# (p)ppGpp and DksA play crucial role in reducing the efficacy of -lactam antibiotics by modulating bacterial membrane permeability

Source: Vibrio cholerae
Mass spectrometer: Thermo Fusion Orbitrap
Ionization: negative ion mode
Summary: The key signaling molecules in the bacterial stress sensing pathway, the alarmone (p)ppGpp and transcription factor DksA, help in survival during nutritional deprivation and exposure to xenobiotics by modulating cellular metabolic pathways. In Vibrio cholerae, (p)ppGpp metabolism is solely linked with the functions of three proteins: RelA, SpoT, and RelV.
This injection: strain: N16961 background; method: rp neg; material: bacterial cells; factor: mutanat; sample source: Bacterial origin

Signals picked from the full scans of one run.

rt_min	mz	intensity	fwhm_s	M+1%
9.15	240.929	2.1e4	87	-
9.15	313.008	1.7e4	30	-
9.15	321.014	1.7e4	43	-
9.15	366.984	1.6e4	53	-
9.15	461.043	1.1e4	27	-
9.15	114.990	1.0e4	83	-
9.18	339.005	2.6e4	32	-
9.18	399.026	2.4e4	55	-
9.18	445.011	2.0e4	77	-
9.18	375.026	1.8e4	27	-
9.18	430.928	1.4e4	68	-
9.18	170.944	1.3e4	91	-
9.18	376.904	1.1e4	76	-
9.18	91.014	1.0e4	25	-
9.21	436.987	3.2e4	43	-
9.21	296.978	3.0e4	14	-
9.21	497.024	2.8e4	55	-
9.21	433.048	2.2e4	46	-
9.21	425.023	1.6e4	39	-
9.21	372.974	1.6e4	30	-
9.21	413.042	1.2e4	32	-
9.24	393.016	2.6e4	46	-
9.24	178.994	1.8e4	16	-
9.24	349.009	1.7e4	39	-
9.24	94.995	1.6e4	62	-
9.24	465.054	1.5e4	30	-
9.24	484.988	1.2e4	45	-
9.27	294.954	3.3e4	132	-
9.27	365.004	3.0e4	59	-
9.27	483.045	2.5e4	45	-
9.27	310.993	2.4e4	32	-
9.27	312.992	2.1e4	27	-
9.27	379.020	1.8e4	43	-
9.27	411.026	1.7e4	37	-
9.27	280.986	1.6e4	14	-
9.27	435.027	1.6e4	53	-
9.27	381.036	1.5e4	36	-
9.27	101.934	1.5e4	69	-
9.30	547.021	3.2e4	52	-
9.30	317.003	3.0e4	53	-
9.30	383.014	1.8e4	12	-
9.30	326.904	1.8e4	270	-
9.30	359.013	1.6e4	39	-
9.30	391.020	1.5e4	27	-
9.30	609.038	1.1e4	11	-
9.33	397.010	3.3e4	52	-
9.33	406.996	3.2e4	62	-
9.33	463.002	3.0e4	64	-
9.33	363.006	2.8e4	29	-
9.33	481.029	2.7e4	50	-
9.33	431.032	2.6e4	43	-
9.33	377.004	2.4e4	45	-
9.33	529.030	2.3e4	50	-
9.33	467.033	2.2e4	43	-
9.33	381.015	2.2e4	32	-
9.33	369.015	2.1e4	29	-
9.33	448.986	1.9e4	75	-
9.33	328.984	1.3e4	11	-
9.33	304.983	1.3e4	18	-
9.33	443.032	1.2e4	11	-
9.33	334.977	1.2e4	50	-
9.33	559.041	1.2e4	30	-
9.36	157.012	3.0e4	165	-
9.36	439.001	2.9e4	62	-
9.36	518.990	2.9e4	53	-
9.36	421.011	2.7e4	68	-
9.36	367.000	2.7e4	37	-
9.36	429.017	2.7e4	46	-
9.36	357.015	2.5e4	34	-
9.36	443.013	2.4e4	45	-
9.36	453.018	2.3e4	55	-
9.36	403.021	2.2e4	57	-
9.36	461.023	2.0e4	45	-
9.36	345.015	2.0e4	27	-
9.36	515.051	2.0e4	37	-
9.36	463.038	1.9e4	41	-
9.36	479.033	1.9e4	45	-
9.36	595.022	1.8e4	77	-
9.36	416.981	1.8e4	30	-
9.36	541.030	1.8e4	41	-
9.36	330.983	1.6e4	43	-
9.36	577.031	1.5e4	75	-
9.36	336.989	1.3e4	18	-
9.36	383.031	1.1e4	14	-
9.36	491.034	1.1e4	18	-
9.39	533.042	3.2e4	45	-
9.39	290.987	2.9e4	48	-
9.39	392.981	2.7e4	29	-
9.39	364.985	2.4e4	16	-
9.39	424.986	2.4e4	52	-
9.39	258.916	1.7e4	477	-
9.39	454.978	1.6e4	14	-
9.39	459.027	1.3e4	41	-
9.42	332.979	2.6e4	7	-
9.42	362.988	2.6e4	43	-
9.42	378.983	1.8e4	23	-
9.42	336.973	1.7e4	25	-
9.42	168.989	1.6e4	20	-
9.47	400.985	3.1e4	45	-
9.47	331.000	2.5e4	25	-
